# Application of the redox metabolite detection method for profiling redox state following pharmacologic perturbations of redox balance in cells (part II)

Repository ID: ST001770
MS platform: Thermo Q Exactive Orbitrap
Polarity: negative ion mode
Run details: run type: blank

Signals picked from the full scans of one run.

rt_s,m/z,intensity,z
722,299.044,1.9e4,-
722,225.186,1.8e4,-
722,664.740,1.7e4,-
722,213.077,1.7e4,-
724,134.986,2.8e4,-
724,227.129,2.5e4,-
724,472.809,2.4e4,-
724,183.139,2.4e4,-
724,93.018,2.2e4,-
724,280.906,2.1e4,-
724,430.818,2.0e4,-
724,316.850,1.9e4,-
724,126.092,1.9e4,-
724,303.903,1.9e4,-
724,278.890,1.8e4,-
726,322.899,3.7e4,-
726,197.155,3.4e4,-
726,476.826,2.6e4,-
726,393.853,2.5e4,-
726,247.171,2.2e4,-
726,341.867,2.2e4,-
726,248.928,2.2e4,-
726,372.859,2.1e4,-
726,186.158,1.8e4,-
728,386.838,3.9e4,-
728,452.809,3.6e4,-
728,197.118,3.1e4,-
728,182.964,2.8e4,-
728,105.046,2.6e4,-
728,159.894,1.9e4,-
731,267.066,1.8e4,-
731,118.999,1.7e4,-
731,277.145,1.7e4,-
733,189.041,3.5e4,-
733,96.989,2.3e4,-
733,178.096,2.2e4,-
733,312.886,2.2e4,-
733,110.025,2.1e4,-
733,492.801,2.1e4,-
733,92.025,1.8e4,-
735,198.937,3.9e4,-
735,181.087,2.9e4,-
735,112.999,2.7e4,-
735,136.950,2.0e4,-
735,542.798,1.9e4,-
735,293.196,1.8e4,-
737,192.911,3.4e4,-
737,236.174,2.9e4,-
737,422.815,2.2e4,-
737,242.904,2.2e4,-
737,364.846,2.2e4,-
737,220.891,2.1e4,-
737,93.019,2.1e4,-
737,189.943,1.9e4,-
737,247.912,1.9e4,-
737,86.025,1.8e4,-
739,103.040,3.2e4,-
739,402.824,2.5e4,-
739,251.016,2.4e4,-
739,149.010,2.3e4,-
739,414.846,1.8e4,-
739,341.867,1.7e4,-
739,448.838,1.7e4,-
742,238.901,3.8e4,-
742,123.045,2.6e4,-
742,358.860,2.3e4,-
742,159.030,2.3e4,-
742,347.886,2.2e4,-
742,72.993,1.9e4,-
742,366.941,1.9e4,-
742,366.848,1.7e4,-
744,406.839,3.3e4,-
744,112.999,2.6e4,-
744,476.826,2.4e4,-
744,564.792,2.2e4,-
744,167.024,1.9e4,-
744,490.875,1.7e4,-
746,99.009,3.9e4,-
746,418.867,3.5e4,-
746,175.025,3.2e4,-
746,143.035,3.0e4,-
746,426.839,2.6e4,-
746,600.760,2.1e4,-
746,93.001,1.9e4,-
746,96.009,1.9e4,-
746,558.775,1.7e4,-
748,154.088,3.4e4,-
748,125.097,3.2e4,-
748,132.030,2.8e4,-
748,158.994,2.7e4,-
748,180.989,2.2e4,-
750,131.071,3.3e4,-
750,133.066,2.9e4,-
750,130.051,2.7e4,-
750,183.139,2.3e4,-
750,323.883,2.2e4,-
750,101.981,2.2e4,-
750,201.077,2.1e4,-
750,109.041,2.1e4,-
750,336.879,1.9e4,-
752,168.050,2.7e4,-
752,114.020,2.2e4,-
752,103.004,2.1e4,-
752,178.096,2.1e4,-
755,198.924,2.6e4,-
755,107.934,2.4e4,-
755,312.886,2.3e4,-
755,176.936,2.2e4,-
755,183.066,2.0e4,-
755,336.328,1.8e4,-
756,229.936,2.3e4,-
757,125.061,3.6e4,-
757,187.061,3.1e4,-
757,105.056,2.6e4,-
757,231.176,2.2e4,-
757,93.019,2.0e4,-
757,366.889,1.8e4,-
757,417.976,1.8e4,-
757,191.108,1.7e4,-
758,316.850,2.7e4,-
759,167.108,2.4e4,-
759,159.894,1.8e4,-
759,286.013,1.8e4,-
761,267.892,3.2e4,-
761,123.045,2.0e4,-
763,182.964,2.8e4,-
763,221.082,2.7e4,-
763,132.030,2.6e4,-
763,323.883,2.5e4,-
763,149.010,2.1e4,-
763,158.090,1.7e4,-
766,238.929,2.6e4,-
766,122.025,2.2e4,-
766,112.040,2.0e4,-
766,236.106,1.9e4,-
766,492.800,1.8e4,-
768,472.808,2.6e4,-
768,307.996,2.1e4,-
768,227.165,1.7e4,-
768,239.202,1.7e4,-
770,386.848,2.6e4,-
770,119.050,2.4e4,-
770,188.020,2.3e4,-
770,166.041,2.1e4,-
770,242.176,2.1e4,-
770,296.872,1.9e4,-
770,422.814,1.8e4,-
772,366.857,3.8e4,-
772,149.061,3.5e4,-
772,186.115,3.5e4,-
772,93.019,2.8e4,-
772,294.868,2.8e4,-
772,346.855,2.6e4,-
772,229.145,2.4e4,-
772,173.046,2.3e4,-
772,197.166,2.1e4,-
774,211.145,3.3e4,-
774,300.875,2.8e4,-
774,127.999,2.7e4,-
774,153.056,2.3e4,-
774,197.097,2.1e4,-
774,207.103,2.1e4,-
774,121.066,1.9e4,-
774,424.848,1.8e4,-
777,158.994,3.7e4,-
777,191.020,3.2e4,-
777,488.786,2.7e4,-
777,322.899,2.6e4,-
777,99.008,2.2e4,-
777,192.911,1.8e4,-
779,322.867,3.8e4,-
779,174.947,2.9e4,-
779,187.061,2.4e4,-
781,382.822,2.7e4,-
781,111.009,2.5e4,-
781,319.876,2.3e4,-
781,156.140,2.1e4,-
781,131.926,2.0e4,-
781,360.864,1.8e4,-
781,440.824,1.8e4,-
781,168.030,1.7e4,-
783,240.890,3.1e4,-
783,250.920,2.5e4,-
783,126.093,2.5e4,-
783,160.893,2.0e4,-
783,300.873,1.9e4,-
785,151.077,3.3e4,-
785,494.803,2.3e4,-
785,291.895,2.3e4,-
785,324.876,1.9e4,-
787,152.927,3.7e4,-
787,96.977,3.6e4,-
787,280.882,3.2e4,-
787,99.009,2.9e4,-
787,138.942,2.3e4,-
787,248.928,1.8e4,-
789,336.888,2.9e4,-
790,180.952,3.7e4,-
790,224.166,3.4e4,-
790,508.798,2.4e4,-
790,242.176,2.0e4,-
790,412.885,1.8e4,-
790,272.922,1.8e4,-
790,384.855,1.7e4,-
792,433.028,2.4e4,-
792,93.018,2.0e4,-
792,201.077,1.9e4,-
794,198.918,3.9e4,-
794,198.924,2.7e4,-
794,277.145,2.3e4,-
794,97.030,2.2e4,-
794,544.774,2.0e4,-
794,242.914,1.7e4,-
796,424.816,3.9e4,-
796,131.071,3.5e4,-
796,169.135,2.9e4,-
796,237.871,2.7e4,-
796,88.988,2.3e4,-
796,286.013,2.2e4,-
798,176.936,3.4e4,-
798,156.895,2.9e4,-
798,159.894,2.8e4,-
798,183.139,2.6e4,-
798,422.815,2.4e4,-
798,110.025,2.3e4,-
798,168.050,1.9e4,-
798,221.082,1.8e4,-
801,166.051,3.3e4,-
801,162.894,3.3e4,-
801,123.045,2.3e4,-
801,466.989,2.2e4,-
801,159.030,2.2e4,-
801,127.999,2.0e4,-
801,264.897,1.8e4,-
801,125.024,1.8e4,-
801,96.009,1.7e4,-
803,114.020,2.6e4,-
803,181.087,2.5e4,-
803,386.848,2.0e4,-
803,122.025,1.9e4,-
803,221.182,1.8e4,-
803,149.010,1.7e4,-
803,101.981,1.7e4,-
803,358.857,1.7e4,-
805,99.009,3.2e4,-
805,426.837,2.3e4,-
805,197.082,2.2e4,-
807,366.941,2.0e4,-
807,448.837,1.8e4,-
809,93.019,3.0e4,-
809,107.934,2.6e4,-
809,111.009,2.4e4,-
809,430.852,2.0e4,-
809,181.014,2.0e4,-
812,358.870,2.4e4,-
812,382.866,1.7e4,-
814,92.025,2.2e4,-
814,247.170,2.1e4,-
814,346.855,2.0e4,-
816,211.145,2.5e4,-
816,340.898,2.0e4,-
816,221.082,1.9e4,-
818,278.890,3.1e4,-
818,182.964,2.7e4,-
818,197.097,2.3e4,-
818,197.166,2.0e4,-
818,170.082,1.9e4,-
818,206.937,1.8e4,-
818,274.925,1.8e4,-
820,99.008,2.6e4,-
820,166.041,2.2e4,-
820,109.041,2.2e4,-
820,298.047,2.1e4,-
820,143.035,2.0e4,-
820,254.876,1.9e4,-
820,277.145,1.9e4,-
820,500.814,1.8e4,-
820,522.778,1.7e4,-
823,105.046,2.0e4,-
823,322.899,2.0e4,-
823,299.044,1.9e4,-
823,488.787,1.8e4,-
823,159.030,1.7e4,-
825,132.030,2.0e4,-
827,116.940,3.0e4,-
827,424.847,2.2e4,-
827,376.865,2.2e4,-
827,216.124,2.0e4,-
827,498.808,1.8e4,-
829,380.852,3.9e4,-
829,336.888,2.8e4,-
829,380.840,2.4e4,-
829,478.858,1.9e4,-
831,96.977,2.8e4,-
831,358.870,2.2e4,-
831,298.941,2.1e4,-
831,211.171,2.0e4,-
831,198.924,1.9e4,-
833,378.850,3.5e4,-
833,105.056,3.1e4,-
833,99.009,2.5e4,-
833,123.902,2.4e4,-
833,358.857,1.9e4,-
833,114.020,1.8e4,-
833,243.160,1.8e4,-
833,123.045,1.8e4,-
833,356.880,1.7e4,-
836,168.050,2.2e4,-
836,520.790,1.8e4,-
838,382.866,2.4e4,-
838,109.041,2.2e4,-
838,93.018,2.2e4,-
838,181.087,2.2e4,-
838,178.976,2.0e4,-
838,478.816,1.8e4,-
840,107.934,2.9e4,-
840,227.129,2.4e4,-
840,187.061,2.4e4,-
840,242.221,2.3e4,-
840,207.103,2.3e4,-
840,197.097,2.3e4,-
840,242.176,1.9e4,-
840,408.858,1.8e4,-
840,152.984,1.8e4,-
840,197.166,1.7e4,-
840,382.822,1.7e4,-
842,110.025,2.6e4,-
842,118.927,2.5e4,-
842,440.823,2.0e4,-
842,382.878,2.0e4,-
842,294.868,1.9e4,-
842,123.045,1.8e4,-
842,312.011,1.7e4,-
844,143.035,3.1e4,-
844,125.097,2.8e4,-
844,276.901,2.6e4,-
844,118.942,2.5e4,-
844,141.056,2.4e4,-
844,131.926,2.3e4,-
844,316.894,2.2e4,-
844,126.092,2.0e4,-
844,201.077,1.8e4,-
847,93.019,3.0e4,-
847,116.080,2.6e4,-
847,358.857,2.4e4,-
847,125.024,2.0e4,-
847,187.134,1.8e4,-
849,380.839,2.6e4,-
849,159.030,2.1e4,-
849,166.041,2.0e4,-
849,221.182,2.0e4,-
849,462.832,1.9e4,-
849,221.082,1.8e4,-
849,204.971,1.8e4,-
849,225.186,1.7e4,-
851,384.855,2.6e4,-
851,336.894,1.9e4,-
851,260.924,1.8e4,-
851,452.809,1.8e4,-
851,346.855,1.7e4,-
851,284.895,1.7e4,-
852,292.909,3.0e4,-
853,438.866,3.4e4,-
853,366.889,2.9e4,-
853,163.040,2.7e4,-
853,338.870,2.1e4,-
855,356.868,3.6e4,-
855,166.051,2.9e4,-
855,156.140,2.1e4,-
855,298.941,2.1e4,-
855,490.874,2.0e4,-
855,520.790,2.0e4,-
855,220.944,2.0e4,-
858,197.118,3.2e4,-
858,191.129,3.1e4,-
858,136.950,2.7e4,-
858,167.058,2.0e4,-
858,197.082,1.9e4,-
858,376.868,1.7e4,-
860,143.035,3.0e4,-
860,420.831,2.8e4,-
860,151.077,2.8e4,-
860,194.947,2.6e4,-
860,207.139,2.4e4,-
860,149.061,2.4e4,-
860,216.124,1.9e4,-
860,196.025,1.8e4,-
862,213.067,3.4e4,-
862,146.966,2.5e4,-
862,138.942,2.1e4,-
862,163.113,1.9e4,-
862,174.947,1.8e4,-
864,145.087,2.4e4,-
864,99.009,2.4e4,-
866,154.087,2.9e4,-
866,130.051,2.2e4,-
866,358.870,2.2e4,-
869,93.018,2.1e4,-
869,180.989,2.0e4,-
869,221.182,1.9e4,-
